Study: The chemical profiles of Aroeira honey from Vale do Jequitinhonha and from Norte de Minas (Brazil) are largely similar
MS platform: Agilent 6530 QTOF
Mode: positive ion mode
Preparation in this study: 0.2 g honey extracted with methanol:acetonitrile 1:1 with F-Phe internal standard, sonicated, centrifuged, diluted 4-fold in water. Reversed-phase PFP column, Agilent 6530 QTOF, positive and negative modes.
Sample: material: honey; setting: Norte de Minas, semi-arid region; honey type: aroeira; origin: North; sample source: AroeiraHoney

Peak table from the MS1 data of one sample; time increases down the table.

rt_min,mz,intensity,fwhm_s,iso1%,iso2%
3.49,179.070,1.2e3,12,-,-
3.50,166.959,1.4e3,45,-,-
3.50,297.242,1.2e3,9,-,-
3.53,167.033,1.2e3,9,-,-
3.56,216.123,1.6e3,15,-,-
3.57,140.959,1.6e3,17,-,-
3.58,167.034,1.8e3,7,-,-
3.58,441.804,1.3e3,5,-,-
3.59,216.979,1.4e3,5,-,-
3.59,204.057,1.3e3,19,-,-
3.61,109.944,1.7e3,4,-,-
3.61,297.240,1.6e3,9,-,-
3.61,129.054,1.6e3,3,-,-
3.61,125.928,1.1e3,5,-,-
3.61,271.263,1.1e3,4,-,-
3.62,923.011,3.8e3,7,-,-
3.62,121.029,2.8e3,7,-,-
3.62,393.298,2.6e3,16,-,-
3.62,122.097,1.7e3,6,-,-
3.62,273.185,1.5e3,4,-,-
3.62,297.244,1.3e3,8,-,-
3.62,140.987,1.2e3,16,-,-
3.62,123.045,1.2e3,17,-,-
3.63,329.173,1.9e3,4,-,-
3.63,434.171,1.2e3,10,-,-
3.64,353.303,1.3e3,26,-,-
3.64,110.062,4.2e3,12,-,-
3.64,296.074,1.3e3,5,-,-
3.65,331.102,2.0e3,5,-,-
3.65,219.049,1.4e3,11,-,-
3.65,126.968,1.3e3,33,-,-
3.65,362.120,1.2e3,6,-,-
3.66,240.943,2.2e3,30,-,-
3.66,441.299,1.4e3,24,39,-
3.67,226.071,1.9e3,13,-,-
3.67,331.098,1.8e3,10,-,-
3.67,179.072,1.3e3,3,-,-
3.67,185.042,1.2e3,14,-,-
3.67,186.968,1.2e3,7,-,-
3.68,182.998,1.2e3,23,-,-
3.68,180.977,1.1e3,17,-,-
3.69,254.994,1.3e3,25,-,-
3.69,256.083,4.1e3,11,-,-
3.69,142.051,1.4e3,9,-,-
3.69,217.068,1.2e3,16,-,-
3.69,348.100,1.2e3,7,-,-
3.70,192.066,1.5e3,6,-,-
3.70,114.057,1.3e3,12,-,-
3.72,314.123,1.9e3,4,-,-
3.73,414.270,2.3e3,29,-,-
3.76,122.966,2.4e3,4,-,-
3.76,262.132,1.5e3,8,-,-
3.77,122.097,3.1e3,3,-,-
3.77,109.944,2.5e3,2,-,-
3.77,124.038,1.3e3,5,-,-
3.78,923.013,5.3e3,8,19,-
3.78,345.059,2.7e3,14,-,-
3.78,105.070,1.2e3,9,-,-
3.78,407.117,1.2e3,14,-,-
3.79,297.240,2.1e3,3,31,-
3.79,315.158,1.9e3,7,-,-
3.79,244.943,1.8e3,57,-,-
3.80,276.145,1.4e3,12,-,-
3.80,353.307,1.1e3,6,-,-
3.80,329.172,2.8e3,6,-,-
3.80,265.024,1.8e3,53,-,-
3.80,273.186,1.2e3,11,-,-
3.80,272.116,1.2e3,5,-,-
3.81,290.124,1.3e3,7,-,-
3.81,124.992,1.2e3,21,-,-
3.83,391.283,2.6e3,7,-,-
3.83,145.050,2.2e3,13,-,-
3.84,116.072,2.4e3,9,-,-
3.84,112.956,1.4e3,55,-,-
3.84,134.893,1.4e3,19,-,-
3.85,339.128,3.8e3,22,26,-
3.85,272.111,1.2e3,4,-,-
3.85,152.071,1.5e3,9,-,-
3.86,110.070,1.8e3,8,-,-
3.86,140.958,1.7e3,11,-,-
3.88,145.011,1.1e3,8,-,-
3.88,125.025,1.1e3,8,-,-
3.89,149.060,1.4e3,4,-,-
3.89,362.114,1.4e3,19,-,-
3.89,216.124,1.2e3,10,-,-
3.91,312.131,1.4e3,9,-,-
3.91,270.098,1.1e3,9,-,-
3.93,167.997,1.2e3,9,-,-
3.94,113.035,2.9e3,8,-,-
3.94,140.986,1.2e3,24,-,-
3.96,122.053,1.3e3,6,-,-
3.96,120.954,2.0e3,59,-,-
3.97,110.067,1.5e3,4,-,-
3.97,340.130,1.2e3,15,-,-
3.98,140.957,1.8e3,27,-,-
3.98,254.996,1.1e3,23,-,-
4.00,174.103,1.2e3,5,-,-
4.01,246.088,2.3e3,10,27,-
4.01,122.967,2.4e3,5,-,-
4.02,122.097,2.7e3,3,-,-
4.02,109.944,1.6e3,5,-,-
4.02,125.930,1.2e3,2,-,-
4.03,121.029,2.8e3,10,-,-
4.03,102.128,1.2e3,23,-,-
4.04,419.316,1.2e3,14,-,-
4.05,290.126,1.4e3,9,-,-
4.05,301.205,1.2e3,4,-,-
4.06,315.159,1.7e3,8,-,-
4.06,414.140,1.5e3,12,-,-
4.07,329.171,1.8e3,14,-,-
4.07,250.089,1.1e3,10,-,-
4.08,134.062,1.3e3,4,-,-
4.08,288.110,1.1e3,18,-,-
4.09,114.949,1.4e3,13,-,-
4.09,272.112,1.2e3,12,-,-
4.09,154.975,1.2e3,2,-,-
4.10,134.942,1.1e3,35,-,-
4.10,392.289,1.1e3,43,-,-
4.12,152.982,1.6e3,12,-,-
4.12,156.983,1.3e3,2,-,-
4.12,108.914,1.1e3,6,-,-
4.12,329.170,1.3e3,3,-,-
4.14,126.969,1.3e3,9,-,-
4.15,113.035,2.6e3,9,-,-
4.15,113.965,1.8e3,4,-,-
4.15,134.895,1.6e3,8,-,-
4.15,311.073,1.2e3,7,-,-
4.15,267.060,1.1e3,5,-,-
4.17,175.919,1.1e3,10,-,-
4.18,138.965,2.7e3,44,-,-
4.18,308.113,1.9e3,8,-,-
4.18,353.303,1.3e3,24,-,-
4.18,126.948,1.2e3,12,-,-
4.19,414.271,2.7e3,22,19,-
4.19,109.944,2.0e3,7,-,-
4.19,329.172,1.5e3,9,-,-
4.19,441.300,1.2e3,9,-,-
4.20,156.981,2.6e3,8,-,-
4.20,122.098,2.4e3,5,-,-
4.20,149.061,2.0e3,9,-,-
4.20,273.185,1.4e3,4,-,-
4.20,125.929,1.2e3,3,-,-
4.20,308.116,1.2e3,6,-,-
4.21,234.149,1.2e3,22,-,-
4.22,104.011,1.1e3,5,-,-
4.24,419.315,1.1e3,15,-,-
4.25,327.128,1.2e3,8,-,-
4.27,112.956,1.8e3,9,-,-
4.28,152.903,2.2e3,87,-,-
4.28,414.139,1.1e3,23,-,-
4.30,119.036,1.1e3,6,-,-
4.32,142.908,1.7e3,3,-,-
4.32,175.920,1.1e3,7,-,-
4.32,255.049,1.1e3,11,-,-
4.34,342.155,2.5e3,31,-,-
4.35,246.088,3.4e3,7,-,-
4.36,174.102,1.5e3,10,-,-
4.39,311.075,1.3e3,24,-,-
4.39,158.997,1.1e3,10,-,-
4.41,126.966,1.1e3,8,-,-
4.42,116.932,1.5e3,39,-,-
4.42,193.929,1.2e3,6,-,-
4.44,257.248,4.8e3,3,-,-
4.44,161.060,4.7e3,3,-,-
4.44,167.034,4.4e3,3,-,-
4.44,179.070,3.6e3,2,-,-
4.44,271.262,3.3e3,5,-,-
4.44,122.965,3.1e3,4,-,-
4.44,255.270,3.0e3,3,-,-
4.44,109.103,2.8e3,2,-,-
4.44,419.316,2.5e3,4,-,-
4.44,371.316,2.5e3,4,-,-
4.44,158.004,2.5e3,4,-,-
4.44,250.089,2.5e3,4,-,-
4.44,135.080,2.1e3,3,-,-
4.44,414.270,2.1e3,31,-,-
4.44,273.186,2.1e3,7,-,-
4.44,943.993,2.0e3,2,-,-
4.44,311.330,1.8e3,2,-,-
4.44,110.071,1.7e3,48,-,-
4.44,263.236,1.6e3,3,-,-
4.44,395.424,1.5e3,4,-,-
4.44,295.262,1.4e3,4,-,-
4.44,265.253,1.3e3,2,-,-
4.44,101.060,1.3e3,5,-,-
4.44,111.119,1.3e3,5,-,-
4.44,104.009,1.2e3,9,-,-
4.44,129.959,1.2e3,2,-,-
4.44,295.301,1.2e3,4,-,-
4.44,130.008,1.1e3,4,-,-
4.45,121.029,4.1e3,4,-,-
4.45,544.415,3.4e3,2,-,-
4.45,558.432,3.2e3,2,-,-
4.45,140.955,2.2e3,5,-,-
4.45,315.158,2.1e3,5,-,-
4.45,109.944,2.0e3,3,-,-
4.45,429.243,1.8e3,2,-,-
4.45,441.299,1.6e3,3,-,-
4.45,105.033,1.5e3,6,-,-
4.45,250.086,1.3e3,12,-,-
